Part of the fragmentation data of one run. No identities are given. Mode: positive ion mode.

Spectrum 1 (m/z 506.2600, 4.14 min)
Product m/z  intensity [%]
137.0606  12.5
187.1573  13.6
221.0940  16.5
221.1205  15.4
267.1306  18.8
274.0861  14.3
299.1492  13.6
319.0649  14.0
352.2159  14.3
363.1593  16.5
366.9779  26.1
378.2484  13.2
407.3053  100.0
488.1026  21.0
488.2316  17.6
488.2588  17.6
489.7299  21.0
493.2533  16.5

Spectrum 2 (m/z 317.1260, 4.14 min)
Product m/z  intensity [%]
112.1132  22.5
117.0724  14.1
137.0331  28.6
177.0633  70.3
178.1151  22.2
193.0298  15.1
201.0262  14.1
214.0909  14.1
215.1502  14.1
218.1513  13.1
235.1128  23.9
236.0450  17.2
236.1061  14.3
245.1360  100.0
259.1589  34.1
281.0421  16.5
299.1676  21.5
300.2032  13.1

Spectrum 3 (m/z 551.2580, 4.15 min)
Product m/z  intensity [%]
162.0424  10.5
246.1335  6.9
273.1378  6.8
298.0995  7.1
333.1933  10.1
391.2311  12.6
419.2256  10.1
435.3342  7.1
437.2403  20.7
462.2690  13.4
463.0996  8.0
463.2758  15.5
490.2658  8.6
516.2656  7.1
533.2982  8.6
534.1676  7.5
534.2560  100.0
535.2576  15.5

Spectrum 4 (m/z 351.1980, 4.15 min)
Product m/z  intensity [%]
137.0789  46.0
156.0359  36.7
160.0693  57.9
179.1176  62.8
204.0581  44.8
206.1245  36.7
207.1094  83.4
213.1119  40.8
225.1161  64.2
225.1229  100.0
249.1288  75.0
251.0708  45.4
251.1404  52.5
268.0741  79.9
270.1226  49.7
278.0889  55.4
285.1953  38.3
333.2209  81.7

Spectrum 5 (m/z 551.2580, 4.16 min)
Product m/z  intensity [%]
165.0811  22.4
216.0777  17.3
237.1150  17.7
244.1619  23.1
307.1297  21.2
338.1441  20.2
341.0764  17.3
355.1382  19.8
373.2276  38.2
379.1851  18.8
391.2364  30.0
436.2390  23.1
462.2603  20.7
462.2769  66.2
533.3038  23.1
534.2360  39.1
534.2587  100.0
551.2551  83.9

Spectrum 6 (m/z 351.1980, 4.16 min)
Product m/z  intensity [%]
112.1096  61.6
141.0649  46.8
177.1052  83.2
179.0852  51.0
188.0687  42.5
190.1284  48.9
194.1371  43.6
195.1196  59.5
201.9697  49.9
221.1343  54.2
251.0692  44.6
269.1031  76.5
292.0874  81.8
300.0850  52.1
333.1876  61.6
334.0946  60.6
334.1798  55.2
351.1934  100.0

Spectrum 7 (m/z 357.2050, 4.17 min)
Product m/z  intensity [%]
106.0512  15.0
112.1077  5.9
112.1140  9.2
142.1264  2.7
146.0461  5.0
161.0731  8.0
164.0607  2.1
170.1175  5.8
170.1303  2.6
176.0697  3.3
188.1281  100.0
188.9889  2.6
189.1308  2.4
190.1427  2.1
201.0335  2.4
228.1230  13.9
243.1493  13.9
314.2011  2.2

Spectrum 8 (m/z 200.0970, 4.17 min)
Product m/z  intensity [%]
55.0550  6.5
72.0448  20.7
82.0301  13.1
83.0851  21.9
91.0577  3.6
100.0408  100.0
104.0490  7.0
106.0344  7.0
117.0587  5.0
127.0569  6.8
128.0666  5.5
141.0533  3.6
142.0531  3.8
156.0048  4.3
158.0394  4.4
170.0516  18.3
183.1238  3.5
194.0805  3.3

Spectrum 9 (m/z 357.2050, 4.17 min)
Product m/z  intensity [%]
86.0989  3.5
88.0392  4.8
106.0514  12.2
112.1134  21.9
118.0591  3.0
142.1219  5.1
146.0448  16.4
161.0625  2.8
170.1206  10.4
188.1277  100.0
189.1351  3.9
228.1228  25.1
228.1352  12.4
243.1496  6.0
246.1345  3.6
275.1078  3.0
276.0891  3.4
276.1085  5.0

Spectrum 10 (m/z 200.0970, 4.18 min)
Product m/z  intensity [%]
55.0594  2.2
72.0424  22.0
72.0467  6.9
72.9371  3.1
82.0252  3.6
83.0864  9.1
100.0397  100.0
101.0222  5.6
101.0293  2.2
105.0388  3.6
114.0308  2.8
117.9353  4.8
118.0667  3.0
119.0540  2.7
142.0552  6.6
170.0457  14.6
170.0630  3.1
173.1139  3.9

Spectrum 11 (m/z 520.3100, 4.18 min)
Product m/z  intensity [%]
87.0447  3.5
89.0599  54.2
90.0620  2.0
117.0902  1.2
131.0735  3.8
133.0862  100.0
134.0886  2.9
175.1058  1.8
177.1137  23.1
178.1153  2.4
221.1388  4.9
265.1637  2.2
283.1811  1.2
309.1974  1.5
475.2082  1.5
503.3048  6.1
504.3045  1.4
511.7865  1.3

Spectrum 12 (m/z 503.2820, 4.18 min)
Product m/z  intensity [%]
70.0705  4.0
87.0424  15.1
89.0598  73.2
117.0909  5.3
131.0681  4.8
133.0876  100.0
173.0831  7.9
177.1135  9.6
239.1461  4.0
312.1780  4.6
350.1509  4.6
372.2307  4.1
385.2361  6.0
446.1911  5.6
485.2128  6.3
486.2278  8.3
486.2715  4.0
503.2792  11.1

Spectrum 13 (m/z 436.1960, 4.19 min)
Product m/z  intensity [%]
125.0376  17.4
155.1293  13.6
156.1447  13.0
165.0219  11.4
172.1459  12.5
198.1276  33.5
202.0939  11.6
257.0670  11.2
265.0832  43.5
275.0647  15.4
322.1440  100.0
322.1635  14.0
323.1376  11.3
323.1498  21.2
348.1287  31.4
418.2222  16.0
419.2003  11.8
419.2491  16.0

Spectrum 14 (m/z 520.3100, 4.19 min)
Product m/z  intensity [%]
87.0427  2.5
89.0604  57.7
90.0646  2.3
102.0561  1.1
131.0699  2.4
133.0861  100.0
134.0884  2.5
134.0961  2.6
135.1033  1.3
175.0928  1.2
177.1134  28.6
178.1156  3.0
221.1390  2.8
265.1651  2.0
283.1778  1.2
371.2339  1.2
503.2972  3.4
503.3118  2.0

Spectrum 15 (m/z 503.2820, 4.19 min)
Product m/z  intensity [%]
87.0461  4.6
89.0603  90.2
90.0665  7.7
90.0715  4.0
112.1155  5.3
127.0437  4.3
131.0699  7.3
133.0873  100.0
134.0880  6.1
146.0652  4.3
162.0799  4.5
177.1099  8.1
177.1195  11.6
244.0697  4.0
247.1296  3.7
485.0471  6.2
486.1308  4.4
486.1948  5.1

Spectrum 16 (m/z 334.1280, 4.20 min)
Product m/z  intensity [%]
100.1155  13.4
132.0469  8.7
144.0776  8.6
147.0653  13.3
160.0624  14.5
160.0735  9.4
161.0713  19.3
186.0688  22.1
187.0524  100.0
188.0564  9.1
225.1416  9.8
227.1570  20.7
230.1407  24.9
243.1500  16.4
243.1574  9.5
244.1492  15.4
252.1208  8.6
268.1446  9.3

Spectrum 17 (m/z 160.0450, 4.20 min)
Product m/z  intensity [%]
89.0394  20.5
90.0448  12.4
90.0546  6.8
91.0575  4.2
101.0370  6.6
101.0471  3.6
102.0439  8.5
102.0507  23.0
116.0552  10.2
117.0574  100.0
118.0583  5.7
118.0662  4.8
128.0486  17.2
129.0543  11.0
129.0620  30.6
130.0647  2.8
144.0417  3.8
145.0537  12.0

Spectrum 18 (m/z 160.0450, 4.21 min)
Product m/z  intensity [%]
78.0527  5.7
89.0381  21.3
90.0473  37.4
101.0371  12.9
101.0435  8.5
102.0463  28.1
115.0444  4.0
116.0510  8.1
116.0602  4.2
117.0581  100.0
118.0627  11.9
118.0694  6.6
128.0498  13.0
129.0587  47.9
129.0691  7.3
130.0637  6.6
144.0441  7.2
145.0506  13.6

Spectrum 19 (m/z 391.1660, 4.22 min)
Product m/z  intensity [%]
333.1878  100.0
334.1952  9.6
348.1717  4.4

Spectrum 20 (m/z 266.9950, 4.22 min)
Product m/z  intensity [%]
67.0580  4.4
90.9676  100.0
90.9729  25.1
109.0525  6.6
131.0555  5.1
132.0453  5.9
133.0518  20.9
140.0358  4.7
142.0591  5.9
148.0175  5.7
161.0477  14.6
174.0303  7.1
175.0304  5.1
176.0177  7.0
176.0642  4.6
194.0287  15.1
219.0221  26.4
219.0330  5.4

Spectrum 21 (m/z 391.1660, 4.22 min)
Product m/z  intensity [%]
192.0161  5.1
286.1123  5.1
333.1903  100.0
334.1897  15.4

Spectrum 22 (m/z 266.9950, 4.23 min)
Product m/z  intensity [%]
55.9938  8.2
58.9977  6.2
90.9673  100.0
122.0632  6.7
131.0600  9.4
132.0470  11.2
132.0541  7.9
139.0153  6.9
148.0247  8.3
149.0449  6.9
161.0442  18.1
164.0166  7.6
166.0293  8.6
176.0177  19.1
176.0648  17.1
194.0257  19.6
195.0302  9.7
219.0242  53.3

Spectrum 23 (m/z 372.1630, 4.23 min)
Product m/z  intensity [%]
157.0934  1.0
161.0712  21.0
162.0710  1.1
162.0809  1.8
185.0758  1.8
234.1325  1.2
243.1504  100.0
244.1468  4.8
244.1597  3.9
328.2009  2.9
329.2119  1.0

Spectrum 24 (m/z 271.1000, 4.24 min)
Product m/z  intensity [%]
81.0723  13.9
126.0556  48.4
134.0631  14.8
139.0520  14.8
145.0178  57.3
161.0638  27.5
175.1428  14.5
189.0476  28.4
189.1140  19.1
190.1217  25.6
196.0834  17.0
205.0902  34.9
206.0992  13.9
208.1461  19.8
233.0750  100.0
234.0670  13.9
253.0836  15.4
254.0547  15.1

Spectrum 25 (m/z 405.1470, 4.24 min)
Product m/z  intensity [%]
79.0570  3.0
121.0684  6.6
145.0621  5.3
201.1278  3.1
231.1161  3.6
233.0414  4.4
245.1027  6.9
274.0489  3.4
308.0468  3.1
314.0401  3.1
347.1657  100.0
347.1807  36.9
348.1636  7.5
348.1862  15.7
356.3112  3.2
359.1727  5.6
388.2627  7.4
393.0424  3.7

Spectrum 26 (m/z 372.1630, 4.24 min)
Product m/z  intensity [%]
134.0583  1.5
161.0696  15.2
161.0780  9.6
223.0957  1.3
243.1496  100.0
244.1538  11.7
324.1523  1.0
328.2008  4.1
329.2035  1.2
330.1810  1.6

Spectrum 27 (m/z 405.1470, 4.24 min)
Product m/z  intensity [%]
84.0495  3.5
121.0321  4.4
133.0434  3.8
166.1284  5.4
180.0623  4.4
211.1730  4.8
228.1670  2.9
236.0855  3.4
264.0296  3.5
289.1412  4.7
293.2448  4.8
317.9911  3.2
319.1422  3.1
323.1170  4.3
343.3211  3.3
347.1694  100.0
348.1733  8.2
369.1966  3.6

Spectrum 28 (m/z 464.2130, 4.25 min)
Product m/z  intensity [%]
110.0980  6.8
112.1136  19.5
157.0759  23.5
157.0837  20.3
158.0905  4.8
198.1500  4.9
215.0824  100.0
227.0859  5.4
258.1003  6.1
268.0898  7.7
275.1010  10.8
275.1127  7.3
293.1087  5.1
302.1378  5.9
303.0991  14.1
365.1204  6.0
434.2197  8.4
464.2172  7.2

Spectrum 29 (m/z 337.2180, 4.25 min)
Product m/z  intensity [%]
95.0608  3.1
98.0563  2.6
101.0182  3.4
109.0774  6.3
137.0740  19.0
139.0786  2.8
149.0211  4.3
155.0858  15.9
167.0838  4.3
173.0907  22.7
174.0958  3.8
174.9087  3.1
207.1572  2.6
209.0498  2.6
219.1558  7.4
237.1616  5.4
255.1718  100.0
256.1722  20.0

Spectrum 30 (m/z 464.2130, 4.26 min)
Product m/z  intensity [%]
98.0954  6.5
112.1098  14.0
132.0556  4.2
147.0587  6.4
157.0756  42.8
157.0863  9.1
159.0943  6.8
180.1410  6.5
215.0812  100.0
216.0822  8.4
227.0740  5.4
227.0879  5.9
275.1038  18.9
303.0972  13.7
390.1250  4.6
432.2141  6.2
433.2155  6.9
464.2141  5.2

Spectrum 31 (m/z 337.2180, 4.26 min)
Product m/z  intensity [%]
95.0635  5.1
137.0699  13.1
137.0793  5.3
138.0808  2.8
154.0512  5.0
155.0833  26.8
163.0358  3.2
173.0915  42.4
193.0595  2.6
199.1554  3.8
202.1197  2.7
205.0766  2.8
236.9974  2.7
237.1591  5.3
255.1705  100.0
256.1694  9.7
256.1812  11.7
264.0834  2.6

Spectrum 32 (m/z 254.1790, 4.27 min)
Product m/z  intensity [%]
58.0671  9.4
86.0975  19.0
97.0639  8.1
100.1091  67.8
100.1167  67.0
101.1153  12.9
106.0636  13.1
123.0792  7.9
124.0761  74.2
124.0836  12.1
124.1134  9.4
130.0674  12.9
142.1596  100.0
143.9686  8.5
177.8316  8.3
197.1423  8.1
206.1764  9.2
208.0786  8.1

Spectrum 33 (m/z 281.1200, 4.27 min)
Product m/z  intensity [%]
172.0645  13.7
172.0733  4.5
173.0717  3.5
182.0683  3.5
185.0708  11.4
198.0699  72.7
199.0739  100.0
199.0847  20.7
200.0796  7.1
208.0687  3.2
213.0984  4.9
224.0800  3.9
226.1014  15.7
235.0934  3.5
237.1064  3.4
238.1060  6.0
252.1165  5.6
253.1245  4.1

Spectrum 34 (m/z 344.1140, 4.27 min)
Product m/z  intensity [%]
198.0705  4.6
198.0823  4.1
199.0749  9.8
200.0847  2.2
226.1036  2.2
227.1061  1.7
238.1094  2.1
240.1165  2.7
252.1167  6.5
253.1205  2.0
264.1259  1.3
266.1268  1.4
280.1445  13.3
281.1531  100.0
282.1564  16.7

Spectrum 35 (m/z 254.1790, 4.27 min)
Product m/z  intensity [%]
86.0979  3.7
100.1127  48.4
100.1189  10.4
106.0659  10.9
124.0731  32.5
124.0826  20.9
126.0544  3.5
142.1590  100.0
152.1460  4.7
167.0602  4.0
170.0746  3.5
172.0662  5.1
177.1280  5.6
180.1340  3.5
195.0622  3.8
198.1518  5.0
199.1656  3.6
208.0877  5.8

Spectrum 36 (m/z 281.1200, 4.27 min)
Product m/z  intensity [%]
96.0808  3.1
172.0609  4.6
172.0706  3.7
185.0729  2.1
198.0661  39.4
198.0835  7.5
199.0746  100.0
200.0713  2.8
200.0825  11.9
213.0934  3.9
226.0977  9.3
226.1111  2.3
227.1060  6.7
237.1007  4.0
238.1055  2.4
240.1105  7.6
249.1008  2.8
252.1146  6.5

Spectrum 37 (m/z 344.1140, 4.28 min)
Product m/z  intensity [%]
185.0713  2.9
198.0788  8.2
199.0759  8.7
200.0791  1.9
220.9483  1.6
226.0935  1.8
226.1059  1.3
238.0998  1.1
238.1099  1.9
240.1118  2.0
252.1144  5.8
253.1169  2.6
280.1458  16.1
281.1520  100.0
282.1563  16.5

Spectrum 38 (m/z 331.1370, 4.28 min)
Product m/z  intensity [%]
98.0985  1.8
146.0591  4.4
150.0380  2.2
174.0758  6.5
185.0710  3.8
187.1391  2.3
203.0817  22.3
220.0723  2.8
222.0842  6.1
231.9973  1.8
232.0623  4.4
248.0862  5.6
249.0867  100.0
250.0885  9.5
285.1620  12.5
285.1786  2.9
286.1745  4.4
297.0948  2.0

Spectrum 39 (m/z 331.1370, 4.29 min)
Product m/z  intensity [%]
117.0690  2.0
119.0867  1.2
146.0599  3.9
174.0813  5.4
203.0801  15.2
213.0292  1.1
222.0760  3.5
232.0613  3.7
246.0995  2.3
249.0878  100.0
250.0851  3.8
250.1013  7.2
285.1576  7.9
286.1691  1.2
291.1305  1.5
313.2126  1.1
314.1017  1.3
331.1326  1.7

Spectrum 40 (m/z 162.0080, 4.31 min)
Product m/z  intensity [%]
65.0390  9.4
77.0392  18.7
91.0571  39.8
92.0570  8.3
101.0391  30.9
115.0486  4.2
117.0568  40.0
117.0656  14.6
118.0640  58.2
118.0711  29.2
119.0695  5.2
121.0281  5.1
128.0498  100.0
128.0567  31.6
129.0491  6.0
129.0602  17.7
130.0666  24.3
130.0771  21.2

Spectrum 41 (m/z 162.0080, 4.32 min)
Product m/z  intensity [%]
75.0245  4.6
77.0393  8.6
91.0535  23.7
92.0537  4.0
101.0406  54.8
102.0427  4.0
102.0492  3.8
103.0494  3.7
117.0565  31.1
117.0617  14.0
118.0641  46.4
121.0246  4.6
128.0512  100.0
129.0493  7.6
129.0568  5.7
129.0627  5.2
130.0658  22.1
131.0759  3.9

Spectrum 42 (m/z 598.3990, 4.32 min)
Product m/z  intensity [%]
114.0916  19.6
227.1762  20.5
228.1626  37.7
311.1856  21.7
337.2172  18.8
341.2378  35.1
341.2539  26.0
354.2386  25.4
450.3068  16.3
453.3378  20.1
453.3565  22.2
454.3300  66.6
454.3524  17.0
471.3638  16.8
580.4080  100.0
581.3972  56.3
581.4179  52.4
582.3999  21.3

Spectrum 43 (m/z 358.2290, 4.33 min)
Product m/z  intensity [%]
95.0134  13.1
112.1096  11.7
114.0882  13.4
142.1234  19.0
149.0202  14.6
158.0581  11.2
166.1228  35.6
168.1380  21.2
184.1252  21.6
184.1395  100.0
192.0637  15.1
218.0128  10.7
241.0868  13.1
243.0323  10.5
258.1682  21.2
340.0850  10.9
340.2615  16.1
341.2599  13.6

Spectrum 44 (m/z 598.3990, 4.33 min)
Product m/z  intensity [%]
114.0919  23.3
228.1582  39.1
323.2329  17.7
340.2635  35.2
341.2480  83.9
358.2773  22.5
450.2975  21.6
453.3462  33.0
454.3258  44.8
455.3296  19.7
467.3280  22.2
468.3090  22.4
468.3295  16.6
562.4014  19.2
563.3797  16.4
580.4072  100.0
581.4002  55.9
582.3942  28.1

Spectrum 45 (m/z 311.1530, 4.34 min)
Product m/z  intensity [%]
117.1372  9.6
125.1182  14.4
145.0463  9.9
179.0622  9.6
189.0011  36.2
189.0121  8.6
196.1472  11.5
198.0721  8.5
206.0840  8.5
212.1597  8.7
230.0814  100.0
235.1367  17.6
237.1134  12.9
253.1397  55.1
275.1643  23.1
276.2199  12.9
293.1653  22.5
293.1793  31.0

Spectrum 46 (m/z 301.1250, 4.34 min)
Product m/z  intensity [%]
146.0603  11.3
147.0660  1.7
192.0609  1.9
192.0678  2.4
204.0649  1.3
219.0767  100.0
220.0766  6.3

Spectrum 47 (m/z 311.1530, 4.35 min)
Product m/z  intensity [%]
124.0499  10.1
143.0067  11.0
145.0263  8.8
151.0590  11.3
183.1186  11.3
189.0015  14.0
189.0090  22.2
230.0831  100.0
235.1324  11.6
237.1109  33.3
253.1398  38.4
267.1643  10.1
275.1600  10.3
276.2052  10.3
276.2191  24.5
293.0709  8.6
293.1828  29.2
294.1771  24.1

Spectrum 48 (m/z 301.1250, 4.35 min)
Product m/z  intensity [%]
146.0606  14.7
160.0668  1.2
173.0751  1.2
184.0653  2.0
192.0693  6.9
219.0575  1.7
219.0777  100.0
220.0774  6.9
220.0900  1.6
261.1127  1.2

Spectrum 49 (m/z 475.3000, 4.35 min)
Product m/z  intensity [%]
111.0708  60.3
112.1093  48.7
243.1692  69.3
251.1403  71.8
286.1259  51.3
292.1118  82.1
335.1165  51.3
356.1663  85.9
367.1164  68.0
391.2380  100.0
398.1925  65.4
400.1117  62.9
413.1488  62.9
415.1140  62.9
415.1474  56.4
421.1507  71.8
457.2705  69.9
457.2845  52.6

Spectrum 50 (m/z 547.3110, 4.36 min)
Product m/z  intensity [%]
87.0448  12.8
89.0558  24.4
89.0607  72.4
131.0794  3.9
133.0874  100.0
177.1104  19.3
191.1046  3.3
200.0424  4.0
221.1382  3.9
276.2669  4.1
350.1166  4.1
385.9745  8.7
448.0748  5.7
467.1991  4.9
468.2179  3.8
495.1396  7.0
530.2893  6.4
531.1680  3.7

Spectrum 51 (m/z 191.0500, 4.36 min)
Product m/z  intensity [%]
68.9815  3.0
77.0368  3.4
104.0502  100.0
105.0512  6.0
105.0592  13.7
116.0503  7.0
131.0364  15.1
131.0612  79.9
132.0688  41.3
133.0139  12.5
133.0715  5.0
133.0790  3.1
144.0452  4.6
159.0327  55.2
160.0637  78.4
161.0645  14.3
174.0565  16.9
176.0573  3.3

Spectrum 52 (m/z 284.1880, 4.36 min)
Product m/z  intensity [%]
81.0706  8.4
83.0885  6.9
84.0428  6.7
84.0506  5.9
93.0705  12.1
121.1038  19.7
131.0834  6.0
138.1237  8.1
138.1310  6.3
148.1098  5.9
166.1228  100.0
167.1290  14.4
184.1341  95.0
185.1316  8.4
185.1408  10.5
202.1425  5.5
202.1507  6.6
204.9790  6.7

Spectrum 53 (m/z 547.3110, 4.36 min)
Product m/z  intensity [%]
87.0488  6.3
89.0601  95.6
99.0450  6.7
131.0707  8.1
133.0860  100.0
133.0968  15.8
134.0994  4.9
173.0970  5.6
177.1121  19.9
221.1340  6.1
334.0004  4.9
385.9836  5.4
426.6802  8.4
441.8175  5.2
449.1751  4.7
449.2594  9.4
450.2542  4.6
512.3063  4.1

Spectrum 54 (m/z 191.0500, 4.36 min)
Product m/z  intensity [%]
89.0371  2.9
104.0494  100.0
105.0558  13.8
116.0466  5.3
116.0553  3.1
128.0615  3.6
131.0620  88.2
132.0671  54.2
133.0140  16.2
133.0699  3.4
133.0774  3.1
151.0488  3.2
159.0255  4.8
159.0352  20.4
160.0635  79.6
161.0690  6.3
174.0511  4.1
174.0580  10.0

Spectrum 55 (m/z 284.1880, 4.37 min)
Product m/z  intensity [%]
81.0714  8.2
91.0552  3.7
93.0699  6.7
95.0871  4.7
121.0999  7.7
121.1055  6.4
122.1060  3.6
131.0877  8.8
138.1310  15.0
139.1135  4.0
148.1113  10.2
149.1010  5.9
166.1232  83.1
167.1064  6.7
167.1226  6.9
184.1342  100.0
185.1371  9.1
204.9848  4.9

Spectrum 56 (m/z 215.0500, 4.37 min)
Product m/z  intensity [%]
93.9930  2.7
103.0379  5.9
103.0445  8.1
111.0509  2.6
115.0526  3.1
118.0700  3.4
129.0613  3.7
132.9574  2.7
133.0779  2.8
144.0459  3.9
156.0584  8.6
156.0726  2.5
172.0664  2.3
184.0631  100.0
184.0736  50.2
185.0596  5.3
185.0692  13.8
197.1299  3.7

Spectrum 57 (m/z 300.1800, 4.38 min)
Product m/z  intensity [%]
93.0672  28.3
95.0286  51.2
109.1060  23.7
114.0975  39.8
119.0856  25.2
119.0917  26.9
128.0800  21.3
137.0925  25.4
148.1201  32.1
160.0652  48.9
176.0580  35.5
176.0686  22.2
177.1009  29.2
191.0826  83.5
201.0772  23.7
219.0756  100.0
241.1481  21.3
274.1648  25.1

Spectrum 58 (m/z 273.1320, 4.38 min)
Product m/z  intensity [%]
81.0723  16.3
116.0371  18.7
129.0701  9.0
146.0736  9.2
148.0744  31.7
160.0638  71.4
160.0768  42.5
161.0750  13.0
170.1180  16.0
170.1273  20.5
174.0542  13.2
174.0614  23.6
175.0883  100.0
255.0705  9.5
255.1491  32.9
256.1419  13.5
258.1281  10.0
258.1468  41.3

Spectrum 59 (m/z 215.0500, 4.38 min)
Product m/z  intensity [%]
65.0400  5.1
91.0616  5.0
93.9891  6.9
103.0426  10.9
103.0543  3.8
115.0520  5.2
116.0650  5.7
121.0307  4.0
128.0492  11.6
129.0477  16.7
131.0457  3.9
132.9541  4.7
147.0550  4.9
154.0495  5.4
156.0587  7.4
183.0613  6.3
184.0633  100.0
185.0609  6.3

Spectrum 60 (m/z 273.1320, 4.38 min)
Product m/z  intensity [%]
81.0718  17.0
83.0898  18.0
88.0400  25.6
126.0948  11.9
148.0728  28.5
160.0554  21.5
160.0714  98.7
161.0670  17.2
174.0535  27.3
175.0894  100.0
176.0890  16.2
191.1190  12.3
197.0599  12.5
214.0948  16.2
240.1281  13.5
255.1446  21.2
255.1577  28.2
256.1650  14.1

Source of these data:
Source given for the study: cover crops
Preparation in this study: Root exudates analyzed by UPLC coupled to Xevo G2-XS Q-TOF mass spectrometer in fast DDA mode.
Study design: Root exudates of about 19 cover crop species were profiled by untapped LC-MS/MS in data-dependent acquisition mode. Each species has about three replicates, alongside pooled QC and blank samples. The design supports comparing exudate profiles between species.
Material: root exudate
Study: CoverCrop RootExudates LCMS/MS DDA
